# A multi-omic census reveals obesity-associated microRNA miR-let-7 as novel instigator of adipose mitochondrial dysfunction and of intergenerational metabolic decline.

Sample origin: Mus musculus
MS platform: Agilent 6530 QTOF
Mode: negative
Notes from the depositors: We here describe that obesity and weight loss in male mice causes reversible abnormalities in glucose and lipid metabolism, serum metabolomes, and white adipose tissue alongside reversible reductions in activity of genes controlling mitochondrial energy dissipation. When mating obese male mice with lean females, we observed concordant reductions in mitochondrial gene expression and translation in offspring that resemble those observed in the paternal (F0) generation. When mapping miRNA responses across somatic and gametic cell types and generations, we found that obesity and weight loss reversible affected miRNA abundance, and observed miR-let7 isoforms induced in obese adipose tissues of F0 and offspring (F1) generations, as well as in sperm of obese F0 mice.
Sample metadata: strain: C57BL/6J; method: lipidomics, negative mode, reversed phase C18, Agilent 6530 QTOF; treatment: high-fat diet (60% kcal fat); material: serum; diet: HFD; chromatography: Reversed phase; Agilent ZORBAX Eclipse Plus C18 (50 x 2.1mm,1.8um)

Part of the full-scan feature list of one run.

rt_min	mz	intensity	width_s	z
0.37	955.970	3.7e4	28	1
0.37	226.977	1.2e4	27	-
0.61	1033.988	1.3e6	28	1
0.61	1034.231	1.1e5	27	-
0.61	1647.987	1.4e4	4	1
0.61	1340.986	4.3e3	4	1
0.62	248.959	2.4e4	28	1
0.62	520.907	1.2e4	6	1
0.62	384.933	9.9e3	9	1
0.62	792.856	9.8e3	8	1
0.62	656.882	8.8e3	9	1
0.62	233.027	8.4e3	17	1
0.62	928.832	5.3e3	5	1
0.62	119.035	5.3e3	4	-
0.62	1064.807	4.9e3	12	1
0.62	1200.782	4.2e3	4	1
0.76	156.991	6.0e3	5	-
0.78	293.178	1.1e4	5	1
0.78	365.231	7.1e3	3	1
0.78	587.378	5.8e3	4	1
0.78	631.403	5.6e3	3	1
0.78	827.492	5.6e3	4	1
0.78	225.149	5.5e3	3	-
0.78	157.122	5.0e3	4	-
0.78	895.560	4.6e3	3	1
0.78	409.258	4.1e3	3	1
0.79	851.535	1.1e4	4	1
0.79	321.208	7.5e3	4	1
0.79	239.162	5.4e3	3	-
0.80	783.465	8.7e3	5	1
0.80	271.226	7.7e3	4	1
0.80	561.152	4.7e3	4	1
0.80	215.033	4.0e3	7	-
0.81	807.509	1.8e4	5	1
0.81	325.183	1.1e4	5	1
0.81	584.323	7.8e3	15	1
0.81	625.163	4.9e3	6	-
0.81	277.180	4.9e3	6	1
0.82	241.180	1.9e4	4	1
0.82	739.438	1.0e4	6	1
0.82	323.184	5.6e3	5	-
0.82	572.321	5.5e3	7	1
0.83	763.482	2.2e4	6	1
0.83	233.152	4.1e3	4	-
0.84	526.312	3.9e3	5	1
0.86	719.456	2.3e4	6	1
0.86	695.412	1.0e4	7	1
0.87	980.018	1.2e7	6	1
0.87	980.260	1.1e6	6	1
0.87	1033.988	2.7e5	7	1
0.87	955.972	1.9e5	5	1
0.87	983.013	1.1e5	5	1
0.87	805.985	8.0e4	6	1
0.87	966.000	6.5e4	6	1
0.87	1010.026	1.4e4	6	1
0.87	1079.977	1.2e4	5	1
0.87	978.979	6.7e3	5	-
0.87	994.029	6.0e3	6	1
0.88	1062.019	2.0e4	6	1
0.88	982.413	1.5e4	5	-
0.88	1040.038	6.8e3	6	1
0.88	996.012	4.5e3	5	-
0.88	1024.039	4.1e3	5	1
0.89	981.624	1.5e4	5	-
0.90	381.230	3.8e3	5	-
0.91	675.428	2.0e4	7	1
0.91	651.386	1.0e4	6	1
0.91	171.137	1.0e4	7	1
0.91	576.328	8.1e3	8	1
0.92	265.147	4.4e3	64	-
0.93	143.990	8.0e3	11	-
0.93	225.001	4.8e3	5	-
0.94	552.328	1.9e4	6	1
0.94	387.024	8.9e3	9	1
0.94	297.242	8.0e3	10	-
0.94	463.010	6.2e3	14	-
0.94	269.089	3.9e3	16	-
0.95	607.357	7.1e3	5	-
0.95	295.225	4.2e3	9	1
0.95	194.987	2.0e4	10	-
0.95	339.199	9.7e3	5	1
0.95	201.035	9.1e3	50	-
0.96	171.026	3.8e4	23	1
0.96	631.397	1.9e4	8	1
0.96	179.055	4.9e3	17	-
0.96	379.244	3.8e3	10	1
0.97	89.024	8.6e3	20	-
0.98	529.326	4.0e3	6	1
0.98	540.326	3.9e3	6	1
0.99	181.070	4.6e3	26	-
0.99	742.352	3.9e3	11	1
1.00	127.000	1.1e4	31	-
1.00	554.314	4.7e3	4	-
1.00	505.269	3.8e3	3	-
1.02	237.148	4.1e3	6	-
1.02	708.350	4.0e3	10	1
1.03	587.364	2.2e4	7	1
1.03	446.202	5.0e3	35	-
1.03	216.934	4.0e3	40	-
1.04	586.360	4.9e3	6	-
1.05	476.276	5.9e4	9	1
1.05	578.345	5.3e5	9	1
1.05	660.348	2.2e4	11	1
1.05	293.177	9.0e3	28	1
1.05	504.307	7.2e3	9	-
1.05	558.283	5.8e3	7	-
1.06	1097.678	1.8e4	6	1
1.06	343.226	1.0e4	5	1
1.07	626.345	7.9e4	10	1
1.07	1121.678	1.3e4	8	1
1.07	1145.678	7.8e3	8	1
1.07	736.335	6.2e3	11	1
1.07	425.232	4.5e3	5	1
1.08	602.345	2.2e5	9	1
1.08	500.279	7.2e4	6	1
1.08	524.277	5.8e4	7	1
1.08	401.229	2.6e4	6	1
1.08	684.348	9.5e3	11	-
1.08	582.285	6.7e3	8	-
1.09	319.226	6.0e4	5	1
1.09	543.334	3.2e4	6	1
1.09	542.336	8.0e3	7	-
1.10	606.284	5.7e3	8	-
1.10	528.307	3.9e3	10	-
1.11	197.153	1.9e4	5	1
1.11	279.156	8.6e3	7	1
1.12	279.158	8.9e3	6	1
1.12	269.212	5.3e3	7	1
1.14	1287.016	4.9e3	5	1
1.15	445.198	1.9e4	109	-
1.15	499.307	5.0e4	6	-
1.15	604.357	2.6e4	19	-
1.15	498.310	1.2e4	6	-
1.15	485.283	7.4e3	5	1
1.17	1073.677	5.6e3	9	1
1.18	234.975	4.2e3	22	-
1.19	1049.678	4.2e4	5	1
1.19	1131.681	6.0e3	6	1
1.19	1545.011	5.3e3	5	1
1.19	530.303	5.2e3	9	-
1.20	554.346	8.4e5	7	1
1.20	636.347	3.4e4	8	1
1.20	480.308	1.1e4	7	1
1.20	712.340	1.0e4	8	1
1.20	608.319	5.0e3	6	1
1.22	455.281	5.0e4	7	1
1.24	454.284	1.3e4	7	-
1.24	1075.692	6.7e3	8	1
1.24	718.355	5.1e3	10	-
1.24	586.341	4.3e3	7	-
1.24	668.340	3.9e3	6	-
1.25	605.362	7.9e3	13	-
1.26	452.277	4.8e4	5	1
1.27	534.280	6.0e3	5	1
1.28	411.255	2.9e4	6	1
1.29	410.258	6.4e3	7	-
1.30	223.169	1.9e4	7	1
1.30	305.171	5.3e3	13	1
1.31	542.313	4.3e3	8	-
1.31	624.314	3.9e3	7	1
1.33	281.171	4.7e3	6	-
1.34	199.169	2.1e4	6	1
1.34	738.351	4.9e3	8	-
1.34	1101.708	4.5e3	5	1
1.35	580.361	2.3e5	7	1
1.36	662.363	1.6e4	8	1
1.38	744.368	4.2e3	9	-
1.39	237.184	2.0e4	5	1
1.39	271.226	4.2e3	9	-
1.39	319.187	4.1e3	5	1
1.39	498.287	4.5e3	7	-
1.40	489.276	1.9e4	6	1
1.44	478.292	1.4e4	7	1
1.45	540.364	4.5e3	7	1
1.46	353.211	7.0e3	7	1
1.49	568.358	1.3e4	9	1
1.52	473.281	1.5e4	6	-
1.54	474.285	4.4e3	6	1
1.55	511.362	3.9e3	7	1
1.57	606.375	6.3e3	15	1
1.57	100.933	5.1e3	22	-
1.63	249.184	1.4e4	7	-
1.66	489.276	1.4e4	7	1
1.66	307.188	6.8e3	7	-
1.67	225.185	3.4e4	6	1
1.67	158.974	9.5e3	25	-
1.77	341.268	4.6e3	7	1
1.80	355.226	4.2e3	7	1
1.85	746.382	7.2e3	12	1
1.85	89.024	5.3e3	15	-
1.86	171.026	2.3e4	14	1
1.86	636.348	4.2e3	7	1
1.86	275.200	3.8e3	6	1
1.87	582.377	5.9e5	8	1
1.87	664.379	3.2e4	10	1
1.87	1105.741	2.4e4	6	1
1.87	413.289	2.1e4	7	1
1.87	740.366	9.3e3	10	1
1.87	508.339	9.2e3	8	1
1.87	558.331	4.4e3	10	-
